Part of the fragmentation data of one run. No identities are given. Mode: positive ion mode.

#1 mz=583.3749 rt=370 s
583.3740 100
581.4299 4
570.3798 3
567.3661 2
566.3569 4
565.3603 3
540.3674 2
539.3902 3
538.3903 9
537.3701 7
536.3816 2
527.3345 2
526.3491 3
525.3425 17
524.3388 42
522.3524 3
520.3419 2
481.3466 2
480.3469 2
478.3311 2
452.3528 3
345.2387 2
257.1922 1
245.1893 3
186.0780 3
154.0920 1
151.0800 2
138.0529 2

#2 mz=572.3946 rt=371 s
572.3934 100
570.3792 12
569.4017 23
555.3861 1
555.3447 1
554.3494 3
553.4069 3
552.4066 10
533.2859 2
526.3903 4
523.4059 2
505.3718 2
500.3578 3
499.3650 16
498.3571 38
480.3106 1
313.2586 2
311.2392 1
227.1806 1
194.1232 2
184.0954 2
161.1350 1
121.1022 2

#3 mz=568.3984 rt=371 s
568.4009 100
566.3903 5
565.3977 2
554.3444 3
553.4068 3
552.4031 9
533.2842 2
523.3937 4
522.3970 8
519.3005 2
505.3721 1
504.3859 1
501.2863 2
499.3621 4
499.3120 1
498.3572 24
313.2499 1
287.1039 1
282.1362 2
280.1928 3
225.1635 1
209.0675 1
194.1166 3
159.1195 1
136.9186 1

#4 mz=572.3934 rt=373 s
572.3934 25
570.3792 100
569.4019 9
552.4042 6
524.3708 8
498.3568 5

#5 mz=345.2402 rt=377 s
345.2393 100
343.2247 6
237.0616 3
193.1183 10
135.1177 5
133.1007 4
123.1181 5

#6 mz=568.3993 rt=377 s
568.3994 14
566.3456 100
565.3642 3
520.3420 6

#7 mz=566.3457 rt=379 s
566.3464 100
564.3641 40
563.4133 2
563.3451 2
548.3739 2
548.3381 1
538.3525 1
533.3203 1
525.3311 2
524.3327 5
521.3456 3
520.3375 9
519.3652 2
474.3691 4
465.3234 2
464.3059 3
280.1882 2
257.1892 1

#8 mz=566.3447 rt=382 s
566.3447 100
564.3651 22
552.4153 1
550.3743 1
526.3520 2
525.3348 2
524.3371 6
522.3544 2
521.3494 2
520.3378 6
518.3549 1
496.3338 1
494.3276 1
492.3912 1
474.3715 2
468.3157 2
466.3261 1
465.3240 1
464.3111 2
442.3343 1
437.3047 1
382.2728 1

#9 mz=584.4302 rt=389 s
584.4272 100
582.4127 39
570.3761 5
566.3834 4
561.2717 5
560.3947 3
559.3005 3
552.3657 5
543.2623 3
541.2785 4
538.4236 8
527.3568 4
526.3561 11
525.2474 4
517.2897 5
514.3533 13
499.2725 14
496.3448 8
494.3623 3
482.2603 3
481.2644 7
463.2505 7
421.3122 6
345.2387 3
282.1325 3
228.1241 6
226.1107 5
154.0857 3

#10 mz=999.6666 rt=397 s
502.3449 7
501.3413 35
500.3369 100
483.3298 10
482.3266 30
464.3181 6
455.3330 6
454.3318 17
273.2218 3
214.1076 3
196.0982 5
188.0926 3
168.1025 5
142.0861 6

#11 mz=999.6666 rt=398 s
503.3539 5
502.3516 19
501.3412 30
500.3375 100
484.3435 7
483.3299 10
482.3270 31
466.3333 4
464.3137 5
455.3363 6
454.3319 19
438.3372 4
214.1087 5
196.0972 5
188.0922 3
168.1018 6
142.0871 8

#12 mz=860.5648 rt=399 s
525.3359 14
524.3336 48
523.3229 34
522.3204 100
362.2396 15
361.2346 64
209.1143 6
193.1201 31
192.1114 16
191.1043 77
149.0941 7

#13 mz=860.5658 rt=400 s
693.4029 7
691.3924 7
675.3987 7
674.3843 6
673.3859 7
582.4179 6
559.2917 6
542.3333 4
542.2928 4
541.2805 10
539.2836 6
525.3335 25
524.3352 100
523.3224 13
522.3140 56
362.2369 14
361.2348 59
209.1123 5
203.1813 5
193.1197 22
192.1136 11
191.1051 86
184.0734 6
149.0944 11
148.0876 6

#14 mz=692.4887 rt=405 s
543.3858 5
542.3812 18
541.3720 35
540.3695 100

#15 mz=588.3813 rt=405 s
588.3729 14
586.4236 23
586.3724 54
585.4265 100
584.4219 10
570.3793 5
569.3619 7
568.3557 15
559.3113 4
558.3149 11
552.3627 3
545.3828 3
541.2989 5
540.2972 4
539.4185 12
538.4171 6
537.4156 4
528.3842 13
526.3674 12
522.2864 4
512.3343 5
345.2333 5
313.2491 3
311.2430 7
254.1373 4
228.1248 4
154.0842 4
131.0516 3

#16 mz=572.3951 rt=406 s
572.3952 100
570.4064 8
569.4030 27
500.3646 4
499.3618 22
498.3583 68

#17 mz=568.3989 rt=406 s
568.3995 100
566.3845 17
550.3837 2
522.3956 3
499.3620 8
498.3583 51
496.3424 2
468.3122 3
313.2557 2
194.1191 2
114.0558 2

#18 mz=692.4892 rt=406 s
543.3851 9
542.3811 26
541.3729 36
540.3688 100

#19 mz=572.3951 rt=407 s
572.3950 100
570.4053 3
569.4024 7
500.3655 5
499.3620 24
498.3583 71
194.1183 2

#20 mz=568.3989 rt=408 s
568.3980 35
566.3835 20
550.3555 3
499.3624 15
498.3586 100
496.3424 3
470.3242 4
194.1177 4

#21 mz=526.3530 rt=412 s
526.3518 100
524.3334 9
523.3075 4
512.3698 3
510.3596 3
453.3182 7
452.3170 33
451.2763 4
426.3380 3
312.2428 3
311.2374 4
285.2236 2
199.1488 3
198.1106 3
189.0110 2
170.1158 2
151.0733 3
109.1030 3

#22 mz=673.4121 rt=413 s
673.4132 100
671.3960 3
637.0193 2
522.3625 2
470.2804 6
469.2779 25
414.2564 4
413.2515 22
411.2299 2
337.2361 2
283.1507 13
227.1250 9
209.1194 2
137.1346 2

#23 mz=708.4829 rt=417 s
708.4816 26
542.3830 5
540.3684 5
241.1635 13
240.1601 100

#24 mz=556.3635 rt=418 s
556.3628 100
484.3314 6
483.3300 28
482.3260 83
311.2380 3
194.1160 3

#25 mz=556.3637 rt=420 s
556.3628 100
484.3372 6
483.3297 28
482.3265 86
194.1185 3
170.0823 3
155.0102 5

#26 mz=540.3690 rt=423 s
540.3688 100
538.3866 2
537.3231 2
524.3708 3
523.3620 4
522.3663 8
507.2677 2
497.3677 2
496.3694 3
495.3745 6
494.3662 15
489.2466 3
476.3435 2
471.2482 3
453.2291 3
423.2861 3
257.1849 2
245.1904 3
227.1781 2
145.0997 2
135.1165 2
93.0691 3

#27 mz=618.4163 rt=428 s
618.4161 96
616.4079 5
573.4210 6
572.4125 13
558.0162 36
541.0024 9
540.0063 100
478.9884 6
477.9901 38
475.9928 20
457.9811 4
455.9893 28
415.9733 17
413.9779 16
411.9811 6
393.9704 29
391.9746 4
373.9636 6
351.9627 8
333.9511 4
331.9568 17
329.9548 4
309.9473 6
291.9392 8
290.9265 6
289.9452 7
269.9356 7
125.9908 4

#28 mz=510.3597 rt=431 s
510.3578 100
508.3145 7
507.3128 7
452.2899 4
451.2798 7
437.3250 6
436.3196 18
410.3094 2
351.2541 4
337.2692 4
198.1114 5
184.0696 3

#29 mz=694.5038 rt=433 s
544.3886 6
543.3873 37
542.3842 100
541.3726 33
540.3682 100
525.3793 4
522.3564 5
494.3544 4
360.2268 5
359.2188 21
207.0971 7
192.1097 3
191.1040 8

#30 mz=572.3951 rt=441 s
572.3948 100
500.3651 4
499.3621 22
498.3584 65

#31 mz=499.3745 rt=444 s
499.3758 100
497.3569 13
469.3556 9
241.1943 9
229.1990 5
213.1648 7
109.1035 5

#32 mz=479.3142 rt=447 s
479.3146 100
131.0853 5

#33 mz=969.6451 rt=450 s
967.6488 4
966.6450 5
508.3132 6
507.3074 11
486.3286 5
485.3238 12
469.3239 6
468.3195 19
467.3160 59
449.3041 8
441.3310 5
440.3242 18
439.3206 62
423.3213 5
422.3135 8
421.3108 28
313.2541 8
295.2432 4
258.1948 6
257.1905 29
247.2024 5
246.1939 18
245.1904 100
201.1637 4
125.0965 4

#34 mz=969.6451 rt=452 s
967.6544 8
966.6430 10
736.9839 4
515.3126 5
509.3190 5
508.3124 14
507.3070 44
497.3563 6
496.3439 9
495.3372 32
494.3332 61
493.3286 100
491.3128 6
485.3303 5
468.3180 6
467.3150 19
454.3441 7
453.3358 20
449.3053 4
440.3234 6
439.3199 17
423.3238 4
421.3094 9
311.2362 6
257.1904 9
247.1978 3
246.1926 5
245.1900 28

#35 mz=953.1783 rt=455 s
495.3359 7
494.3326 30
493.3292 100
455.3437 4
454.3401 22
453.3362 71
435.3271 6
311.2360 12

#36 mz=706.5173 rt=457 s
650.4741 6
545.3089 6
515.3110 9
494.3302 8
493.3356 7
484.3419 8
455.3445 9
454.3421 41
453.3368 100
435.3279 23
407.3404 11
389.3210 6
315.2328 7
313.2535 9
312.2414 18
311.2396 40
296.2463 5
295.2233 8
271.2027 7
269.2276 6
238.2190 5
203.1792 7
161.1354 6

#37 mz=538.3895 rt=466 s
538.3890 100
536.3726 3
535.3329 2
529.2733 2
495.3341 4
494.3339 6
466.3527 2
465.3599 5
464.3516 13
311.2935 2
226.1475 3
187.1508 2

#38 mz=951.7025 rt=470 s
495.3367 8
494.3328 34
493.3297 100
489.2990 4
483.3779 7
482.3660 5
481.3629 14
479.3448 9
453.3378 4

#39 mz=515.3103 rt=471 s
515.3108 100
513.3523 10
513.3058 6
203.1789 4

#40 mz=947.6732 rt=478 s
493.3236 6
492.3163 32
491.3141 86
481.3579 10
480.3546 34
479.3487 100

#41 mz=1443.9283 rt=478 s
995.6240 7
994.6157 20
993.6153 37
992.6132 4
991.6173 5
981.6117 11
980.5950 5
979.5918 5
978.6093 5
977.6010 16
976.6057 30
975.6036 42
974.5856 17
973.5903 24
537.5809 6
515.3105 4
514.2962 15
513.2947 100
512.2851 8
511.2799 21
492.3162 8
491.3094 22
489.2981 10

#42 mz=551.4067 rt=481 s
544.3014 3
543.2969 9
515.3032 8
514.2990 33
513.2944 100
492.3201 4
491.3152 14
479.3729 7
478.3678 17
80.9474 5

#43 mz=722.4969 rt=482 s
571.3824 7
570.3794 15
493.3201 4
492.3161 29
491.3135 100

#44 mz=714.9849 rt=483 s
494.3284 4
493.3241 13
492.3170 33
491.3135 100
452.3269 6
451.3202 16
433.3102 5
423.3255 3
313.2526 8
311.2386 9
271.2050 3
257.1894 4
245.1906 8

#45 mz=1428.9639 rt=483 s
494.3324 5
493.3275 21
492.3174 31
491.3138 100

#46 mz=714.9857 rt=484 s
494.3309 6
493.3273 23
492.3167 30
491.3141 100
453.3338 4
452.3248 5
451.3206 14
433.3088 3
313.2517 9
311.2378 10
295.2412 4
257.1915 4
245.1903 9

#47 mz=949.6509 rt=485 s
494.3329 8
493.3277 32
492.3179 36
491.3134 100
470.3352 3
469.3315 11
453.3342 7
452.3246 13
451.3212 39
435.3244 4
433.3108 8
423.3273 7
405.3161 4
313.2532 8
311.2372 7
257.1902 3
245.1903 10

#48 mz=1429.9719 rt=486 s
495.3332 3
494.3322 21
493.3286 73
492.3169 34
491.3140 100

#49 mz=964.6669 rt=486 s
495.3361 6
494.3320 34
493.3284 100
492.3174 33
491.3133 44

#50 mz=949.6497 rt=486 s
494.3354 17
493.3278 54
492.3182 29
491.3141 100
482.3628 4
481.3671 8
479.3511 12
477.3355 5
471.3487 4
469.3333 5
453.3365 10
452.3257 8
451.3217 43
435.3258 3
434.3168 6
433.3062 13
405.3134 4
313.2522 9
311.2383 9
295.2406 5
247.2084 5
245.1915 12

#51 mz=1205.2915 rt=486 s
995.6299 4
993.5629 4
983.6329 4
982.6235 7
976.6142 6
975.5979 4
736.4805 4
733.9495 6
733.4451 4
516.3054 6
515.3040 17
514.2968 19
513.2967 61
494.3292 6
493.3246 35
492.3178 44
491.3130 100
453.3339 4

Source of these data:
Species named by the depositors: Acinonyx jubatus
MS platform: maXis
Study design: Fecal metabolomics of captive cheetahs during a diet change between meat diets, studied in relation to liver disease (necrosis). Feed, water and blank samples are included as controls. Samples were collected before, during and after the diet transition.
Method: C18 positive ESI maXis
Dataset: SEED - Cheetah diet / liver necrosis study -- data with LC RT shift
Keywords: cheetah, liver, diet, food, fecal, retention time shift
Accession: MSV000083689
